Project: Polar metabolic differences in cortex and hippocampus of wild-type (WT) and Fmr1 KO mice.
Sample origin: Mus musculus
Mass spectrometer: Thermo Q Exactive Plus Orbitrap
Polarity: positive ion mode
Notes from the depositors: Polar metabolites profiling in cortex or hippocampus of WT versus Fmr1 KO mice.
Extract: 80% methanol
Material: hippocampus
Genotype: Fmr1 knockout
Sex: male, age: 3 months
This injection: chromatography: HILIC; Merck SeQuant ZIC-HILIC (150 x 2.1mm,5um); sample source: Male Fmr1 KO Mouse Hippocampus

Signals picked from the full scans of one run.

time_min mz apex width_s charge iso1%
6.49 115.087 7.0e4 6 - -
6.51 118.083 1.3e5 15 - -
6.51 457.111 9.7e4 32 - -
6.51 140.011 6.0e4 38 - -
6.51 280.150 5.3e4 12 - -
6.51 115.095 5.1e4 26 - -
6.51 257.124 5.1e4 16 - -
6.53 160.108 1.7e5 16 - -
6.53 302.207 8.8e4 28 - -
6.53 348.069 8.4e4 33 - -
6.53 270.145 7.1e4 28 - -
6.53 171.090 6.6e4 9 - -
6.53 431.250 6.3e4 33 - -
6.53 157.170 5.1e4 9 - -
6.53 210.112 4.1e4 13 - -
6.56 84.081 4.5e5 22 - -
6.56 126.055 2.3e5 29 - -
6.56 786.164 2.2e5 33 - -
6.56 273.048 1.3e5 17 - -
6.56 212.084 1.1e5 68 - -
6.56 120.090 7.4e4 32 - -
6.56 215.094 6.2e4 38 - -
6.56 192.087 5.3e4 12 - -
6.58 257.074 2.9e5 16 - -
6.58 260.053 2.1e5 17 - -
6.58 162.050 1.6e5 17 - -
6.58 197.053 1.1e5 19 - -
6.58 227.114 6.3e4 29 - -
6.58 236.073 5.9e4 28 - -
6.58 118.092 5.7e4 15 - -
6.58 133.061 5.5e4 13 - -
6.58 132.077 5.3e4 12 - -
6.58 145.134 4.5e4 10 - -
6.61 175.071 3.5e5 22 - -
6.61 158.045 2.5e5 20 - -
6.61 127.050 1.4e5 19 - -
6.61 889.320 8.3e4 9 - -
6.61 330.073 5.9e4 22 - -
6.63 109.076 1.2e5 45 - -
6.63 222.108 1.0e5 16 - -
6.63 175.023 9.8e4 16 - -
6.63 188.054 9.4e4 17 - -
6.63 639.830 9.0e4 14 - -
6.63 197.005 7.2e4 12 - -
6.65 146.980 4.4e5 7 - -
6.65 194.085 2.9e5 133 - -
6.65 114.111 2.1e5 94 - -
6.65 778.344 1.1e5 12 - -
6.65 110.060 6.2e4 28 - -
6.65 72.045 5.3e4 22 - -
6.68 166.086 2.1e5 33 - -
6.68 940.982 1.6e5 12 - -
6.68 217.118 7.8e4 28 - -
6.68 113.060 7.4e4 54 - -
6.70 183.186 2.6e5 9 - -
6.70 172.112 2.4e5 9 - -
6.70 243.185 1.6e5 20 - -
6.70 143.118 1.6e5 19 - -
6.70 941.082 1.2e5 14 - -
6.70 212.106 1.1e5 52 - -
6.70 153.041 9.7e4 19 - -
6.70 223.075 6.4e4 10 - -
6.70 120.091 6.4e4 9 - -
6.73 90.092 4.1e5 26 - -
6.73 689.278 1.1e5 9 - -
6.73 187.144 5.4e4 19 - -
6.75 189.073 3.8e5 20 - -
6.78 146.980 4.6e5 6 - -
6.78 156.042 4.0e5 12 - -
6.78 279.093 2.6e5 13 - -
6.78 588.110 2.0e5 28 - -
6.78 941.281 1.4e5 19 - -
6.78 168.069 1.4e5 20 - -
6.78 159.075 1.2e5 10 - -
6.78 855.711 1.0e5 16 - -
6.78 73.077 1.0e5 12 - -
6.78 139.016 9.7e4 17 - -
6.78 855.526 8.2e4 9 - -
6.78 220.071 7.3e4 13 - -
6.78 159.149 6.8e4 33 - -
6.78 814.235 6.7e4 13 - -
6.78 147.113 6.4e4 9 - -
6.78 76.076 4.7e4 10 - -
6.80 189.123 4.3e5 23 - -
6.80 215.139 1.3e5 38 - -
6.80 116.057 1.2e5 14 - -
6.80 271.143 1.1e5 48 - -
6.80 328.062 7.6e4 16 - -
6.80 83.050 6.9e4 49 - -
6.82 135.030 1.2e5 19 - -
6.82 125.038 9.7e4 59 - -
6.82 156.102 6.2e4 39 - -
6.82 143.154 5.8e4 28 - -
6.82 175.131 5.1e4 30 - -
6.85 589.172 2.1e5 13 - -
6.85 941.182 2.1e5 14 - -
6.85 804.848 1.0e5 7 - -
6.85 160.035 9.2e4 17 - -
6.85 940.881 9.1e4 9 - -
6.85 142.086 7.8e4 74 - -
6.85 242.150 6.4e4 16 - -
6.85 158.092 6.2e4 16 - -
6.87 118.123 1.1e5 27 - -
6.87 213.094 9.2e4 81 - -
6.87 689.431 7.3e4 9 - -
6.87 517.168 6.3e4 17 - -
6.87 200.093 6.2e4 17 - -
6.90 117.068 3.2e5 17 - -
6.90 778.217 2.0e5 10 - -
6.90 153.054 1.1e5 25 - -
6.90 825.402 1.0e5 19 - -
6.90 855.618 8.8e4 13 - -
6.90 211.105 8.0e4 17 - -
6.90 116.030 7.8e4 16 - -
6.90 222.112 6.2e4 9 - -
6.90 241.180 6.0e4 56 - -
6.92 116.074 5.7e5 16 1 17
6.92 688.893 3.2e5 12 - -
6.92 746.217 2.0e5 9 - -
6.92 163.112 1.9e5 6 - -
6.92 324.052 1.3e5 22 - -
6.92 327.158 9.9e4 19 - -
6.92 116.111 9.9e4 14 - -
6.92 374.239 8.6e4 26 - -
6.92 804.919 7.5e4 10 - -
6.94 163.053 2.1e5 29 - -
6.94 766.589 1.3e5 12 - -
6.94 95.024 6.5e4 10 - -
6.97 689.202 4.8e5 12 - -
6.97 746.383 2.5e5 9 - -
6.97 193.095 8.6e4 45 - -
6.97 895.454 7.9e4 14 - -
6.99 746.299 4.3e5 7 - -
6.99 121.065 2.3e5 17 - -
6.99 230.158 1.7e5 12 - -
6.99 204.063 1.5e5 14 - -
6.99 116.084 1.4e5 20 - -
6.99 116.061 1.2e5 30 - -
7.02 226.045 5.0e5 19 - -
7.02 118.065 4.0e5 22 - -
7.02 639.830 2.7e5 17 - -
7.02 277.199 7.2e4 13 - -
7.04 95.050 4.9e5 20 - -
7.04 778.282 1.8e5 9 - -
7.04 242.019 9.1e4 13 - -
7.04 373.321 8.3e4 55 - -
7.06 143.081 5.6e5 19 - -
7.06 134.081 3.4e5 20 - -
7.06 830.030 3.4e5 13 - -
7.06 810.132 2.2e5 38 - -
7.06 369.213 1.9e5 36 - -
7.06 137.060 1.4e5 16 - -
7.06 156.158 1.1e5 13 - -
7.06 89.071 1.0e5 13 - -
7.06 103.055 1.0e5 22 - -
7.09 104.107 4.3e5 6 - -
7.09 175.058 4.2e5 16 - -
7.09 829.898 3.7e5 20 - -
7.09 113.060 1.0e5 16 - -
7.09 407.109 1.0e5 17 - -
7.09 781.902 9.8e4 14 - -
7.09 235.080 9.4e4 71 - -
7.09 235.128 8.9e4 10 - -
7.09 142.123 8.1e4 16 - -
7.09 83.086 7.6e4 13 - -
7.09 240.142 6.1e4 12 - -
7.11 132.102 5.5e5 24 - -
7.11 688.970 5.2e5 19 - -
7.11 217.154 4.6e5 20 1 14
7.11 689.124 3.6e5 9 - -
7.11 350.101 1.2e5 26 - -
7.11 245.077 1.2e5 16 - -
7.11 254.123 1.2e5 22 - -
7.11 96.045 1.1e5 35 - -
7.11 183.074 9.6e4 9 - -
7.14 115.087 1.7e5 24 - -
7.14 162.138 1.6e5 19 - -
7.14 153.041 1.5e5 17 - -
7.14 268.139 1.3e5 30 - -
7.14 120.089 9.7e4 12 - -
7.16 246.145 1.9e5 22 - -
7.16 778.091 1.5e5 19 - -
7.16 201.123 1.0e5 12 - -
7.16 213.160 8.5e4 43 - -
7.18 223.081 1.3e5 23 - -
7.21 103.039 5.1e5 20 - -
7.21 240.108 2.7e5 27 - -
7.21 146.112 2.7e5 17 - -
7.21 814.236 2.6e5 7 - -
7.21 146.111 2.5e5 14 - -
7.21 689.354 2.1e5 22 - -
7.21 213.063 1.6e5 23 - -
7.21 105.074 1.2e5 58 - -
7.21 124.041 1.1e5 46 - -
7.21 721.667 8.9e4 13 - -
7.21 852.924 8.9e4 17 - -
7.21 284.961 8.9e4 45 - -
7.23 82.014 3.1e5 79 - -
7.23 128.954 2.0e5 42 - -
7.23 274.187 1.6e5 23 - -
7.23 85.029 1.3e5 19 - -
7.23 171.100 1.3e5 140 - -
7.23 178.035 1.1e5 59 - -
7.23 596.216 1.1e5 16 - -
7.23 98.060 8.7e4 22 - -
7.23 123.081 6.7e4 29 - -
7.26 732.323 2.2e5 12 - -
7.26 825.324 1.9e5 7 - -
7.26 233.063 1.1e5 20 - -
7.26 256.263 9.3e4 24 - -
7.28 104.107 5.2e5 7 - -
7.28 279.093 3.1e5 7 - -
7.28 830.031 2.8e5 4 - -
7.28 732.381 2.4e5 16 - -
7.28 829.962 2.3e5 23 - -
7.28 159.100 1.9e5 17 - -
7.28 597.080 1.2e5 22 - -
7.28 779.630 1.2e5 12 - -
7.28 213.094 8.6e4 38 - -
7.30 112.076 3.8e5 19 - -
7.30 244.129 2.1e5 23 - -
7.30 829.764 1.8e5 13 - -
7.30 357.213 1.6e5 25 - -
7.30 814.144 1.3e5 12 - -
7.30 894.018 1.3e5 14 - -
7.30 97.992 1.3e5 77 - -
7.30 279.101 1.1e5 66 - -
7.30 222.097 8.1e4 36 - -
7.30 113.060 6.9e4 28 - -
7.33 123.041 5.0e5 129 - -
7.33 173.092 4.1e5 23 - -
7.33 144.102 2.6e5 17 - -
7.33 829.831 1.8e5 10 - -
7.33 171.138 1.1e5 33 - -
7.33 307.095 8.2e4 16 - -
7.35 778.279 2.6e5 16 - -
7.35 778.217 2.4e5 14 - -
7.35 746.634 1.6e5 13 - -
7.35 162.181 1.5e5 13 - -
7.35 428.036 8.7e4 22 - -
7.35 128.107 7.7e4 41 - -
7.35 140.126 7.3e4 14 - -
7.35 158.165 6.5e4 23 - -
7.38 166.053 4.7e5 13 - -
7.38 947.469 1.2e5 6 - -
7.38 618.059 1.2e5 26 - -
7.38 147.076 1.0e5 36 - -
7.38 149.026 9.5e4 10 - -
7.38 212.087 8.4e4 7 - -
7.38 120.081 6.6e4 23 - -
7.38 316.284 6.2e4 26 - -
7.40 163.112 2.4e5 38 - -
7.40 830.233 1.5e5 13 - -
7.40 247.129 1.2e5 23 - -
7.40 243.108 1.2e5 20 - -
7.40 330.073 1.1e5 30 - -
7.40 81.045 9.2e4 29 - -
7.40 114.128 8.0e4 35 - -
7.40 131.162 7.9e4 23 - -
7.40 166.086 7.6e4 28 - -
7.40 172.169 7.4e4 25 - -
7.40 313.175 5.8e4 12 - -
7.40 246.181 5.3e4 14 - -
7.42 279.093 4.2e5 6 - -
7.42 158.082 4.0e5 9 - -
7.42 183.186 3.7e5 7 - -
7.42 279.118 3.1e5 22 - -
7.42 212.091 2.1e5 9 - -
7.42 172.112 1.8e5 9 - -
7.42 168.069 1.1e5 20 - -
7.42 125.107 1.0e5 13 - -
7.42 107.071 8.4e4 20 - -
7.42 193.134 8.4e4 29 - -
7.45 639.902 9.6e4 22 - -
7.45 373.321 6.5e4 28 - -
7.45 277.199 6.1e4 15 - -
7.47 596.077 5.1e5 32 - -
7.47 276.144 2.3e5 17 - -
7.47 189.123 4.2e4 12 - -
7.50 344.091 3.3e5 17 - -
7.50 255.101 1.8e5 20 - -
7.50 688.739 9.8e4 10 - -
7.50 285.013 8.2e4 15 - -
7.50 332.075 6.9e4 15 - -
7.50 142.086 6.8e4 16 - -
7.52 203.053 4.7e5 19 - -
7.52 308.091 4.4e5 46 - -
7.52 203.102 1.5e5 26 - -
7.52 173.021 1.2e5 23 - -
7.52 212.084 1.0e5 13 - -
7.52 271.143 9.3e4 25 - -
7.52 324.217 7.4e4 30 - -
7.52 127.087 4.8e4 9 - -
7.52 89.108 4.1e4 7 - -
7.54 269.039 3.9e5 17 - -
7.54 262.128 3.1e5 17 - -
7.54 429.208 1.2e5 25 - -
7.54 372.083 1.1e5 17 - -
7.54 441.155 8.9e4 23 - -
7.54 144.138 7.3e4 28 - -
7.54 127.050 5.4e4 10 - -
7.54 179.049 5.2e4 15 - -
7.54 332.181 5.2e4 7 - -
7.57 406.132 4.2e5 20 - -
7.57 259.092 2.7e5 16 - -
7.57 168.077 2.5e5 16 - -
7.57 322.106 1.9e5 23 - -
7.57 291.155 1.4e5 17 - -
7.57 291.021 9.3e4 20 - -
7.57 422.105 8.3e4 17 - -
7.57 212.105 8.2e4 12 - -
7.57 384.150 7.5e4 22 - -
7.57 173.165 7.4e4 17 - -
7.57 389.104 6.8e4 20 - -
7.57 204.098 5.7e4 10 - -
7.57 122.027 5.5e4 12 - -
7.57 113.071 4.4e4 9 - -
7.59 100.076 3.0e5 22 - -
7.59 222.998 1.8e5 22 - -
7.59 284.134 1.3e5 38 - -
7.59 270.119 1.0e5 23 - -
7.59 947.920 7.9e4 17 - -
7.62 340.198 7.2e4 19 - -
7.62 606.988 6.0e4 12 - -
7.62 294.145 5.5e4 13 - -
7.62 378.150 5.0e4 7 - -
7.62 193.095 4.0e4 10 - -
7.64 144.982 5.2e5 6 - -
7.64 293.063 1.6e5 16 - -
7.64 400.132 9.0e4 15 - -
7.64 746.718 8.2e4 10 - -
7.64 140.995 8.2e4 16 - -
7.64 257.124 6.9e4 17 - -
7.64 244.980 5.5e4 15 - -
7.67 201.016 5.0e5 19 - -
7.67 119.090 4.5e5 56 - -
7.67 275.135 3.8e5 22 - -
7.67 300.165 3.0e5 22 - -
7.67 176.128 3.0e5 17 - -
7.67 766.304 1.9e5 19 - -
7.67 304.096 1.1e5 17 - -
7.67 236.113 6.8e4 20 - -
7.67 118.082 6.5e4 23 - -
7.67 140.011 5.5e4 20 - -
7.67 278.993 5.5e4 10 - -
7.69 119.086 5.7e5 17 1 10
7.69 248.113 5.0e5 17 1 11
7.69 234.108 7.8e4 12 - -
7.69 132.089 7.0e4 23 - -
7.69 188.130 6.5e4 19 - -
7.69 120.102 6.2e4 22 - -
7.69 83.050 5.9e4 17 - -
7.69 134.118 5.2e4 15 - -
7.74 86.097 3.8e5 16 - -
7.74 233.149 2.5e5 16 - -
7.74 738.725 1.8e5 6 - -
7.74 192.050 1.7e5 49 - -
7.74 825.558 8.0e4 7 - -
7.76 263.074 5.1e5 20 - -
7.76 402.094 3.4e5 17 - -
7.76 350.101 1.9e5 25 - -
7.76 738.633 1.7e5 10 - -
7.76 314.084 1.5e5 19 - -
7.76 812.246 1.2e5 10 - -
7.76 147.065 8.7e4 26 - -
7.76 395.159 7.8e4 16 - -
7.79 825.326 1.3e5 6 - -
7.81 362.101 4.9e5 17 - -
7.81 349.117 4.0e5 22 - -
7.81 219.098 3.9e5 19 - -
7.81 247.140 1.6e5 12 - -
7.81 192.065 1.5e5 12 - -
7.81 276.191 1.3e5 7 - -
7.84 94.066 4.1e5 10 - -
7.84 141.139 3.9e5 4 - -
7.84 174.076 3.5e5 14 - -
7.84 129.139 3.3e5 120 - -
7.84 252.144 2.2e5 10 - -
7.84 112.112 2.2e5 149 - -
7.84 279.047 1.4e5 16 - -
7.84 128.071 1.4e5 17 - -
7.84 116.107 1.4e5 39 - -
7.84 146.060 1.3e5 6 - -
7.84 354.077 9.5e4 13 - -
7.86 265.085 3.4e5 14 - -
7.86 286.139 2.8e5 13 - -
7.86 258.084 2.7e5 11 - -
7.88 361.087 5.4e5 16 - -
7.88 688.816 3.8e5 6 - -
7.88 194.102 3.6e5 11 - -
7.88 203.139 3.0e5 46 - -
7.88 355.170 2.9e5 9 - -
7.88 290.135 1.4e5 9 - -
7.91 125.000 5.2e5 13 - -
7.91 768.121 4.3e5 30 - -
7.91 283.110 2.2e5 16 - -
7.93 746.717 3.3e5 10 - -
7.93 119.563 1.9e5 10 - -
7.95 559.157 4.1e5 7 - -
7.95 426.047 3.9e5 13 - -
